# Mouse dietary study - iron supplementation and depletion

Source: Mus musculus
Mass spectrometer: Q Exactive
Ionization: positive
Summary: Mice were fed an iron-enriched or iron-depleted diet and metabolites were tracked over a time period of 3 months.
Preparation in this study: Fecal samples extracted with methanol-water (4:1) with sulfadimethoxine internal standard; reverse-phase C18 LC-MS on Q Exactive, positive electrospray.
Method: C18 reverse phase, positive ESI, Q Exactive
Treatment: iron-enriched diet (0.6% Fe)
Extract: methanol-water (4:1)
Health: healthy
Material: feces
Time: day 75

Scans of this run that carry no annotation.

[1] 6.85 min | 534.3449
mz[248.129]=12, mz[326.212]=65, mz[344.222]=254, mz[362.233]=999, mz[411.221]=19, mz[429.231]=31, mz[447.242]=86, mz[465.253]=115, mz[534.345]=155

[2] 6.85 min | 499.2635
mz[79.055]=12, mz[81.034]=14, mz[81.071]=14, mz[90.977]=387, mz[95.086]=21, mz[99.081]=11, mz[107.086]=15, mz[109.102]=18, mz[135.081]=11, mz[135.117]=11, mz[159.117]=18, mz[161.133]=16, mz[187.144]=11, mz[213.163]=11, mz[286.293]=12, mz[355.264]=15, mz[381.277]=14, mz[417.239]=12, mz[429.920]=13, mz[431.216]=11, mz[431.277]=450, mz[431.338]=17, mz[435.248]=22, mz[453.259]=999, mz[453.309]=15, mz[453.325]=17, mz[481.359]=38, mz[494.286]=22

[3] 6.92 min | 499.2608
mz[81.071]=46, mz[90.977]=390, mz[93.070]=37, mz[95.086]=35, mz[105.070]=34, mz[107.086]=28, mz[133.101]=24, mz[139.112]=27, mz[158.965]=30, mz[293.212]=53, mz[306.838]=21, mz[391.756]=25, mz[431.277]=472, mz[435.251]=26, mz[453.196]=40, mz[453.259]=999, mz[481.328]=28

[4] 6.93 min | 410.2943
mz[81.071]=27, mz[89.043]=32, mz[95.086]=26, mz[99.081]=38, mz[107.086]=27, mz[143.971]=23, mz[151.112]=40, mz[174.207]=25, mz[192.097]=23, mz[222.113]=25, mz[246.150]=27, mz[254.137]=364, mz[266.139]=23, mz[269.190]=46, mz[277.216]=93, mz[279.208]=25, mz[293.211]=47, mz[321.220]=76, mz[339.233]=210, mz[349.832]=26, mz[357.201]=42, mz[357.243]=668, mz[364.209]=128, mz[374.272]=33, mz[392.196]=53, mz[392.239]=244, mz[392.296]=135, mz[410.294]=999

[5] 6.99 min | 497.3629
mz[81.034]=24, mz[81.070]=43, mz[93.071]=30, mz[95.050]=24, mz[95.086]=39, mz[109.102]=37, mz[124.112]=24, mz[125.096]=24, mz[133.102]=22, mz[139.112]=136, mz[149.096]=26, mz[151.112]=35, mz[152.109]=26, mz[155.107]=65, mz[169.134]=39, mz[170.118]=42, mz[173.118]=133, mz[187.144]=866, mz[193.123]=47, mz[211.132]=82, mz[275.202]=37, mz[285.105]=20, mz[293.210]=125, mz[361.249]=20, mz[451.240]=22, mz[461.339]=107, mz[479.351]=330, mz[497.362]=999

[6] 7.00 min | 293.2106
mz[79.055]=114, mz[81.034]=80, mz[81.071]=183, mz[83.087]=80, mz[91.055]=74, mz[93.071]=182, mz[95.050]=388, mz[95.086]=358, mz[96.090]=199, mz[99.081]=77, mz[105.071]=143, mz[107.086]=92, mz[109.102]=141, mz[119.086]=200, mz[121.102]=119, mz[123.081]=156, mz[131.086]=81, mz[137.097]=133, mz[145.102]=150, mz[147.118]=87, mz[149.096]=185, mz[151.112]=697, mz[159.118]=170, mz[163.112]=196, mz[177.128]=130, mz[223.133]=186, mz[275.201]=528, mz[293.210]=999

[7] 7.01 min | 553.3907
mz[79.055]=6, mz[91.055]=6, mz[91.923]=6, mz[93.071]=9, mz[95.061]=6, mz[95.086]=8, mz[96.052]=6, mz[97.102]=11, mz[99.082]=7, mz[105.071]=7, mz[109.077]=7, mz[109.103]=6, mz[139.113]=10, mz[179.156]=8, mz[198.891]=6, mz[207.149]=143, mz[225.160]=281, mz[243.173]=21, mz[248.756]=7, mz[279.161]=8, mz[293.213]=17, mz[297.170]=12, mz[308.037]=6, mz[321.218]=6, mz[325.251]=22, mz[499.309]=7, mz[535.385]=26, mz[553.388]=999

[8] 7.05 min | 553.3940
mz[81.071]=10, mz[83.086]=8, mz[91.055]=10, mz[93.071]=9, mz[95.086]=17, mz[97.102]=12, mz[99.081]=10, mz[109.102]=11, mz[125.097]=10, mz[131.086]=9, mz[133.102]=8, mz[179.154]=8, mz[207.149]=171, mz[223.146]=8, mz[225.160]=279, mz[243.171]=33, mz[279.157]=18, mz[281.223]=10, mz[293.211]=20, mz[297.169]=20, mz[307.238]=8, mz[325.250]=20, mz[363.266]=10, mz[396.467]=7, mz[481.296]=9, mz[535.367]=32, mz[546.325]=8, mz[553.389]=999

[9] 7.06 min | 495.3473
mz[79.054]=13, mz[81.071]=31, mz[84.981]=15, mz[91.923]=23, mz[95.086]=32, mz[99.081]=25, mz[99.971]=11, mz[107.086]=16, mz[119.086]=17, mz[124.112]=54, mz[133.101]=15, mz[133.947]=14, mz[152.107]=24, mz[169.134]=53, mz[170.118]=79, mz[183.113]=17, mz[187.145]=999, mz[193.123]=449, mz[263.211]=18, mz[281.222]=46, mz[308.220]=35, mz[323.233]=25, mz[365.243]=29, mz[379.296]=22, mz[459.324]=71, mz[477.275]=17, mz[477.334]=184, mz[495.341]=774

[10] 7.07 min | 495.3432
mz[79.055]=16, mz[81.070]=42, mz[93.070]=30, mz[95.086]=31, mz[99.081]=18, mz[107.086]=17, mz[123.081]=18, mz[124.112]=35, mz[152.107]=41, mz[169.134]=43, mz[170.118]=81, mz[179.106]=17, mz[183.113]=28, mz[187.144]=950, mz[193.123]=432, mz[255.171]=24, mz[263.212]=45, mz[281.223]=75, mz[308.220]=28, mz[323.232]=32, mz[335.233]=26, mz[346.810]=16, mz[347.236]=17, mz[353.244]=26, mz[459.316]=71, mz[477.274]=20, mz[477.333]=221, mz[495.340]=999

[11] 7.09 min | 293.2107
mz[79.055]=115, mz[81.034]=77, mz[81.071]=197, mz[83.086]=102, mz[91.055]=124, mz[93.071]=132, mz[95.050]=431, mz[95.086]=199, mz[105.070]=137, mz[107.086]=108, mz[109.102]=100, mz[119.086]=120, mz[121.102]=109, mz[123.081]=144, mz[125.096]=71, mz[131.086]=82, mz[133.102]=102, mz[135.117]=105, mz[137.096]=81, mz[145.101]=156, mz[149.096]=135, mz[151.112]=731, mz[163.112]=270, mz[177.128]=130, mz[223.133]=202, mz[257.190]=111, mz[275.200]=427, mz[293.210]=999

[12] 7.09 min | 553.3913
mz[81.070]=12, mz[83.087]=6, mz[91.923]=7, mz[93.071]=8, mz[95.086]=8, mz[97.102]=11, mz[99.081]=6, mz[103.062]=6, mz[109.077]=7, mz[109.102]=8, mz[111.081]=9, mz[139.112]=8, mz[149.097]=6, mz[207.150]=177, mz[225.128]=10, mz[225.160]=262, mz[225.183]=7, mz[243.171]=46, mz[275.200]=8, mz[279.159]=18, mz[281.224]=8, mz[293.211]=27, mz[297.167]=7, mz[323.085]=7, mz[325.250]=9, mz[517.319]=9, mz[535.376]=24, mz[553.388]=999

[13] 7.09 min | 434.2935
mz[121.102]=14, mz[124.040]=12, mz[125.097]=15, mz[204.173]=12, mz[258.186]=31, mz[276.196]=999, mz[277.216]=28, mz[287.919]=14, mz[290.211]=30, mz[292.963]=12, mz[295.227]=24, mz[316.191]=31, mz[334.202]=102, mz[416.287]=35, mz[434.292]=271

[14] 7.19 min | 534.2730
mz[81.071]=13, mz[91.925]=11, mz[99.081]=18, mz[125.097]=14, mz[173.118]=11, mz[204.139]=35, mz[222.149]=100, mz[223.145]=35, mz[224.148]=27, mz[262.925]=12, mz[290.211]=43, mz[344.225]=11, mz[362.234]=57, mz[411.221]=64, mz[429.232]=192, mz[447.178]=17, mz[447.242]=477, mz[465.253]=999, mz[465.307]=16, mz[483.264]=80, mz[488.266]=33, mz[493.248]=114, mz[511.259]=145, mz[516.346]=17

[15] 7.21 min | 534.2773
mz[81.071]=41, mz[93.070]=31, mz[99.081]=38, mz[107.086]=31, mz[109.101]=77, mz[137.096]=25, mz[139.112]=40, mz[140.116]=35, mz[173.117]=33, mz[204.139]=61, mz[222.150]=100, mz[223.145]=209, mz[224.148]=183, mz[262.924]=27, mz[290.211]=70, mz[293.211]=30, mz[326.209]=26, mz[344.222]=77, mz[362.232]=258, mz[411.219]=64, mz[429.232]=166, mz[447.242]=467, mz[465.253]=999, mz[483.264]=177, mz[488.265]=54, mz[493.247]=136, mz[511.261]=135, mz[516.288]=58

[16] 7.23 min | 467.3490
mz[81.071]=10, mz[93.070]=16, mz[107.085]=9, mz[119.086]=9, mz[121.101]=12, mz[133.100]=9, mz[139.123]=26, mz[159.118]=12, mz[163.145]=9, mz[171.117]=11, mz[194.935]=31, mz[223.143]=20, mz[240.278]=8, mz[262.922]=47, mz[263.213]=12, mz[281.221]=15, mz[289.224]=13, mz[293.210]=19, mz[295.236]=18, mz[307.238]=29, mz[431.326]=135, mz[435.319]=13, mz[449.269]=12, mz[449.334]=458, mz[449.386]=17, mz[467.346]=999

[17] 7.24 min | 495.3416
mz[81.070]=19, mz[93.070]=27, mz[95.086]=25, mz[99.081]=25, mz[107.086]=57, mz[109.102]=34, mz[124.112]=47, mz[125.096]=33, mz[135.080]=22, mz[152.107]=51, mz[165.091]=67, mz[165.103]=19, mz[169.133]=42, mz[170.118]=87, mz[187.144]=999, mz[193.123]=98, mz[245.190]=31, mz[291.194]=54, mz[293.211]=23, mz[307.236]=19, mz[308.222]=21, mz[323.231]=45, mz[377.246]=26, mz[449.223]=20, mz[454.260]=22, mz[459.320]=20, mz[477.327]=134, mz[495.340]=542

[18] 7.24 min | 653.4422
mz[97.102]=12, mz[111.866]=9, mz[140.965]=10, mz[230.934]=10, mz[289.191]=55, mz[307.203]=155, mz[307.237]=19, mz[309.675]=16, mz[325.212]=196, mz[325.249]=16, mz[341.211]=19, mz[461.335]=12, mz[479.351]=16, mz[635.425]=49, mz[653.439]=999

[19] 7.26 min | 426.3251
mz[81.071]=31, mz[93.071]=29, mz[95.086]=33, mz[99.045]=31, mz[105.070]=41, mz[107.086]=43, mz[115.124]=28, mz[119.086]=35, mz[133.102]=51, mz[135.117]=28, mz[147.118]=34, mz[159.117]=48, mz[161.133]=38, mz[185.133]=26, mz[199.149]=43, mz[213.164]=45, mz[241.196]=31, mz[245.154]=37, mz[247.171]=27, mz[259.168]=29, mz[261.185]=40, mz[262.180]=26, mz[319.243]=25, mz[337.253]=50, mz[355.264]=999, mz[373.230]=28, mz[373.274]=398, mz[408.328]=58

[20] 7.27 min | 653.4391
mz[77.988]=13, mz[91.924]=15, mz[94.045]=12, mz[97.101]=14, mz[289.194]=59, mz[289.267]=13, mz[305.220]=13, mz[307.202]=143, mz[307.236]=20, mz[325.212]=183, mz[325.244]=19, mz[446.784]=14, mz[479.349]=26, mz[481.331]=23, mz[577.892]=20, mz[615.916]=15, mz[635.433]=42, mz[653.440]=999

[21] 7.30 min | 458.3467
mz[81.071]=77, mz[95.086]=165, mz[99.081]=160, mz[109.102]=101, mz[130.123]=999, mz[138.128]=245, mz[139.112]=281, mz[150.128]=91, mz[152.144]=111, mz[154.123]=148, mz[155.107]=129, mz[170.118]=60, mz[172.134]=699, mz[173.118]=288, mz[209.190]=206, mz[250.217]=140, mz[268.227]=328, mz[286.165]=168, mz[286.238]=157, mz[293.211]=168, mz[306.243]=112, mz[324.252]=59, mz[326.233]=53, mz[342.226]=91, mz[342.265]=160, mz[422.325]=85, mz[440.337]=387, mz[458.347]=874

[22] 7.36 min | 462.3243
mz[93.071]=10, mz[174.128]=12, mz[176.107]=24, mz[244.206]=15, mz[272.201]=226, mz[290.212]=999, mz[304.229]=33, mz[444.321]=18, mz[462.324]=259

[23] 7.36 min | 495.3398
mz[79.055]=31, mz[81.071]=34, mz[91.921]=17, mz[93.071]=19, mz[95.086]=34, mz[97.102]=32, mz[99.081]=28, mz[107.086]=27, mz[109.101]=19, mz[111.081]=18, mz[119.086]=18, mz[124.112]=37, mz[125.096]=35, mz[137.096]=20, mz[152.107]=32, mz[165.091]=39, mz[169.134]=33, mz[170.117]=84, mz[183.115]=18, mz[187.145]=999, mz[193.123]=305, mz[245.189]=17, mz[291.196]=65, mz[308.222]=42, mz[323.233]=39, mz[379.260]=34, mz[477.367]=182, mz[495.343]=400

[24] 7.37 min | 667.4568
mz[91.922]=6, mz[97.102]=6, mz[125.096]=7, mz[259.218]=6, mz[275.212]=8, mz[293.222]=7, mz[303.207]=30, mz[319.204]=7, mz[321.218]=144, mz[321.254]=7, mz[323.235]=13, mz[337.213]=14, mz[339.228]=223, mz[339.269]=6, mz[355.225]=13, mz[495.345]=6, mz[649.447]=25, mz[667.454]=999

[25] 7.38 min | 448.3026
mz[97.102]=11, mz[106.066]=15, mz[121.102]=14, mz[136.112]=264, mz[149.097]=12, mz[167.108]=17, mz[207.126]=25, mz[234.113]=14, mz[258.185]=43, mz[272.201]=37, mz[276.196]=999, mz[290.212]=448, mz[312.197]=26, mz[330.207]=158, mz[348.217]=692, mz[353.247]=10, mz[448.304]=232

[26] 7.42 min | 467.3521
mz[79.055]=8, mz[81.034]=10, mz[81.070]=15, mz[82.053]=6, mz[83.086]=10, mz[91.055]=8, mz[93.071]=15, mz[95.086]=10, mz[97.102]=11, mz[99.081]=8, mz[105.070]=7, mz[123.968]=7, mz[125.096]=8, mz[139.123]=425, mz[149.133]=7, mz[183.933]=7, mz[193.123]=10, mz[194.936]=14, mz[217.806]=7, mz[223.216]=7, mz[262.923]=45, mz[267.081]=7, mz[307.238]=12, mz[407.793]=7, mz[431.327]=20, mz[449.333]=118, mz[467.348]=999

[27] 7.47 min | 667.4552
mz[79.055]=6, mz[91.921]=5, mz[237.161]=6, mz[275.213]=12, mz[293.219]=9, mz[303.207]=22, mz[307.240]=11, mz[321.218]=130, mz[337.214]=10, mz[339.228]=200, mz[339.269]=9, mz[355.223]=13, mz[461.339]=23, mz[479.350]=55, mz[495.338]=8, mz[497.359]=8, mz[649.449]=28, mz[667.455]=999

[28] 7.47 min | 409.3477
mz[81.071]=10, mz[107.086]=8, mz[131.086]=8, mz[165.139]=171, mz[166.147]=18, mz[209.202]=9, mz[221.202]=84, mz[249.197]=27, mz[267.207]=23, mz[355.258]=17, mz[373.323]=46, mz[391.333]=777, mz[409.344]=999

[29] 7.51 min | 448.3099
mz[81.070]=12, mz[121.101]=14, mz[136.113]=30, mz[249.172]=18, mz[258.185]=48, mz[276.196]=999, mz[276.220]=14, mz[290.211]=105, mz[348.218]=30, mz[350.837]=17, mz[430.297]=56, mz[448.307]=438

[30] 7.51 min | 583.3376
mz[81.071]=39, mz[91.924]=50, mz[93.070]=31, mz[119.086]=36, mz[135.117]=34, mz[139.112]=29, mz[143.943]=24, mz[209.115]=80, mz[239.961]=25, mz[251.211]=44, mz[271.116]=999, mz[293.213]=51, mz[317.207]=45, mz[335.179]=30, mz[335.220]=944, mz[565.338]=42, mz[583.338]=540

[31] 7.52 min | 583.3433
mz[81.071]=39, mz[87.079]=23, mz[91.921]=29, mz[93.070]=22, mz[113.060]=27, mz[125.097]=25, mz[137.060]=25, mz[205.829]=24, mz[209.115]=91, mz[211.133]=42, mz[251.211]=38, mz[255.172]=29, mz[271.116]=999, mz[293.211]=45, mz[317.207]=47, mz[320.194]=28, mz[335.220]=840, mz[335.261]=27, mz[423.322]=41, mz[583.344]=558

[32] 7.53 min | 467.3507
mz[79.055]=11, mz[81.035]=12, mz[81.071]=17, mz[85.066]=7, mz[91.925]=8, mz[95.086]=13, mz[97.102]=12, mz[99.081]=11, mz[109.077]=12, mz[119.085]=10, mz[121.102]=10, mz[123.947]=8, mz[133.101]=10, mz[139.123]=343, mz[157.122]=13, mz[194.935]=24, mz[223.217]=9, mz[227.178]=8, mz[237.162]=9, mz[261.195]=11, mz[262.924]=34, mz[431.327]=31, mz[449.227]=45, mz[449.334]=150, mz[467.348]=999

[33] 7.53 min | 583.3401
mz[81.071]=67, mz[88.886]=30, mz[91.923]=48, mz[93.070]=32, mz[93.097]=28, mz[103.858]=30, mz[109.102]=42, mz[125.097]=48, mz[139.113]=47, mz[157.132]=30, mz[209.115]=78, mz[211.132]=31, mz[249.163]=36, mz[251.213]=54, mz[267.993]=29, mz[271.052]=54, mz[271.116]=999, mz[293.211]=60, mz[297.125]=36, mz[317.211]=59, mz[323.233]=62, mz[335.220]=989, mz[423.324]=43, mz[546.275]=37, mz[565.370]=67, mz[583.344]=776

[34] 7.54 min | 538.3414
mz[81.071]=20, mz[91.923]=31, mz[95.087]=26, mz[108.052]=14, mz[125.097]=14, mz[176.075]=15, mz[181.085]=16, mz[210.110]=231, mz[227.092]=24, mz[249.112]=32, mz[278.215]=16, mz[293.215]=15, mz[295.217]=20, mz[296.224]=54, mz[333.207]=26, mz[334.203]=49, mz[336.218]=24, mz[351.215]=67, mz[352.212]=16, mz[364.210]=80, mz[380.209]=52, mz[390.238]=15, mz[438.310]=21, mz[497.440]=15, mz[520.326]=375, mz[538.339]=999

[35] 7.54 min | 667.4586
mz[91.055]=12, mz[91.922]=11, mz[100.092]=10, mz[115.948]=11, mz[146.112]=10, mz[188.986]=11, mz[191.155]=17, mz[237.160]=17, mz[293.219]=28, mz[307.238]=56, mz[319.203]=13, mz[321.218]=91, mz[323.234]=14, mz[337.214]=17, mz[339.228]=144, mz[355.223]=27, mz[365.246]=15, mz[378.134]=11, mz[461.338]=73, mz[477.332]=15, mz[479.349]=111, mz[493.071]=12, mz[495.350]=13, mz[497.364]=22, mz[649.444]=59, mz[667.456]=999

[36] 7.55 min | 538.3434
mz[81.070]=17, mz[95.086]=15, mz[109.102]=17, mz[125.096]=15, mz[151.112]=16, mz[210.110]=227, mz[226.165]=13, mz[238.145]=15, mz[249.110]=30, mz[290.832]=13, mz[295.215]=21, mz[311.223]=14, mz[333.202]=28, mz[334.197]=35, mz[336.217]=20, mz[351.216]=43, mz[352.209]=15, mz[364.209]=92, mz[380.204]=38, mz[502.315]=25, mz[520.326]=363, mz[538.338]=999

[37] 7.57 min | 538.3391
mz[80.987]=11, mz[93.071]=19, mz[95.050]=13, mz[95.087]=13, mz[101.058]=12, mz[103.952]=11, mz[107.050]=12, mz[107.070]=11, mz[111.081]=12, mz[129.079]=12, mz[133.101]=14, mz[184.185]=12, mz[195.039]=12, mz[210.111]=238, mz[236.129]=17, mz[249.113]=20, mz[282.227]=12, mz[293.214]=16, mz[333.205]=28, mz[334.202]=21, mz[351.214]=76, mz[364.210]=76, mz[380.207]=40, mz[484.412]=14, mz[502.288]=14, mz[520.326]=363, mz[520.397]=21, mz[538.337]=999

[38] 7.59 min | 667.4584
mz[95.086]=15, mz[191.155]=20, mz[237.161]=19, mz[291.209]=20, mz[293.216]=20, mz[307.239]=19, mz[321.217]=91, mz[339.228]=135, mz[355.225]=30, mz[379.258]=16, mz[439.861]=15, mz[461.339]=67, mz[479.348]=128, mz[639.511]=16, mz[649.446]=66, mz[667.456]=999

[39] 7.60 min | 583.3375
mz[82.912]=28, mz[83.086]=36, mz[95.086]=38, mz[97.102]=42, mz[123.081]=39, mz[137.096]=39, mz[209.115]=153, mz[233.254]=36, mz[271.116]=999, mz[278.178]=34, mz[285.819]=34, mz[293.213]=60, mz[297.124]=45, mz[317.210]=49, mz[335.220]=887, mz[462.212]=37, mz[583.340]=576

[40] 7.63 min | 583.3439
mz[99.082]=40, mz[109.928]=31, mz[121.066]=38, mz[160.030]=32, mz[195.101]=34, mz[209.115]=107, mz[252.996]=37, mz[271.053]=39, mz[271.116]=819, mz[293.211]=47, mz[335.219]=695, mz[353.226]=38, mz[583.336]=999

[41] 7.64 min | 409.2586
mz[93.071]=8, mz[95.086]=9, mz[119.086]=8, mz[145.044]=8, mz[165.139]=27, mz[243.845]=8, mz[293.223]=18, mz[309.695]=10, mz[319.226]=10, mz[328.007]=8, mz[373.324]=22, mz[391.254]=13, mz[391.333]=200, mz[409.258]=999

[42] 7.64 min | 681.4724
mz[91.923]=6, mz[114.883]=6, mz[125.097]=6, mz[128.940]=5, mz[289.230]=7, mz[293.213]=11, mz[308.283]=5, mz[317.224]=24, mz[335.233]=126, mz[351.230]=8, mz[353.244]=203, mz[353.286]=10, mz[369.241]=6, mz[663.471]=24, mz[681.469]=999

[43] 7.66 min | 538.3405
mz[79.055]=14, mz[81.071]=17, mz[83.061]=13, mz[83.086]=16, mz[93.071]=18, mz[139.112]=15, mz[191.988]=14, mz[208.134]=17, mz[209.203]=15, mz[210.110]=233, mz[237.148]=18, mz[293.214]=50, mz[309.672]=16, mz[309.701]=21, mz[333.207]=27, mz[351.217]=38, mz[364.210]=69, mz[425.009]=15, mz[502.321]=22, mz[520.325]=433, mz[538.338]=999

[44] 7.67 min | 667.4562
mz[81.071]=13, mz[117.863]=11, mz[119.086]=10, mz[121.066]=10, mz[125.096]=11, mz[211.133]=11, mz[276.726]=14, mz[293.212]=13, mz[303.207]=21, mz[305.226]=12, mz[321.217]=138, mz[321.249]=13, mz[323.234]=12, mz[337.214]=20, mz[339.228]=218, mz[339.262]=14, mz[355.224]=22, mz[461.339]=35, mz[462.484]=10, mz[477.334]=23, mz[479.349]=29, mz[495.346]=16, mz[528.421]=11, mz[557.385]=12, mz[601.743]=12, mz[649.444]=42, mz[667.455]=999

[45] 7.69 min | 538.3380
mz[81.071]=18, mz[87.937]=12, mz[93.071]=13, mz[95.086]=23, mz[105.071]=14, mz[135.081]=15, mz[194.118]=15, mz[210.111]=207, mz[225.160]=22, mz[237.149]=17, mz[293.213]=47, mz[309.678]=20, mz[333.204]=21, mz[350.195]=16, mz[350.238]=17, mz[351.216]=42, mz[364.209]=18, mz[406.227]=15, mz[476.717]=17, mz[490.909]=15, mz[502.320]=19, mz[520.325]=539, mz[538.336]=999

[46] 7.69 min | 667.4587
mz[81.034]=15, mz[91.924]=9, mz[93.127]=9, mz[97.102]=9, mz[125.096]=11, mz[139.112]=12, mz[191.185]=10, mz[193.122]=11, mz[293.221]=15, mz[303.209]=29, mz[321.218]=120, mz[321.249]=12, mz[337.212]=11, mz[339.228]=250, mz[355.223]=17, mz[407.333]=9, mz[427.517]=10, mz[461.339]=27, mz[477.332]=12, mz[479.350]=15, mz[649.446]=42, mz[667.455]=999

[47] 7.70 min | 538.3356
mz[81.071]=20, mz[95.086]=19, mz[97.102]=17, mz[139.113]=17, mz[185.097]=14, mz[210.111]=225, mz[233.116]=15, mz[237.149]=20, mz[282.226]=22, mz[293.212]=38, mz[333.205]=29, mz[351.216]=61, mz[466.301]=15, mz[502.311]=15, mz[512.693]=14, mz[520.325]=544, mz[520.397]=22, mz[538.335]=999

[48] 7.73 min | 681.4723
mz[91.055]=7, mz[93.071]=8, mz[135.012]=6, mz[139.113]=9, mz[240.123]=6, mz[307.236]=7, mz[315.326]=7, mz[317.224]=17, mz[335.233]=128, mz[351.229]=10, mz[353.244]=234, mz[353.286]=13, mz[369.240]=18, mz[545.350]=7, mz[663.452]=27, mz[681.469]=999

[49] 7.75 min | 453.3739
mz[81.071]=12, mz[83.028]=6, mz[95.086]=8, mz[99.045]=7, mz[103.858]=7, mz[133.102]=15, mz[145.134]=18, mz[181.170]=11, mz[193.170]=88, mz[249.233]=17, mz[263.249]=43, mz[303.368]=8, mz[309.714]=9, mz[317.261]=9, mz[321.252]=37, mz[324.680]=7, mz[335.270]=36, mz[417.349]=101, mz[435.359]=315, mz[453.371]=999

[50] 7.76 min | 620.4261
mz[77.928]=14, mz[91.923]=21, mz[93.070]=16, mz[101.006]=14, mz[115.003]=15, mz[125.096]=22, mz[193.124]=18, mz[209.117]=17, mz[224.143]=15, mz[277.216]=22, mz[290.212]=42, mz[293.212]=29, mz[295.226]=17, mz[306.982]=15, mz[308.223]=106, mz[362.905]=19, mz[398.304]=23, mz[412.285]=27, mz[426.300]=60, mz[430.295]=135, mz[444.312]=308, mz[448.306]=544, mz[462.322]=999, mz[602.333]=26, mz[620.423]=449

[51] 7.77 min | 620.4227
mz[93.071]=17, mz[95.086]=20, mz[105.070]=16, mz[107.086]=19, mz[153.054]=15, mz[189.113]=20, mz[191.108]=16, mz[216.788]=18, mz[272.198]=18, mz[277.216]=20, mz[290.178]=18, mz[290.212]=58, mz[293.213]=17, mz[308.221]=108, mz[412.285]=32, mz[426.301]=76, mz[430.294]=147, mz[444.312]=309, mz[448.306]=600, mz[462.322]=999, mz[570.268]=17, mz[620.422]=487
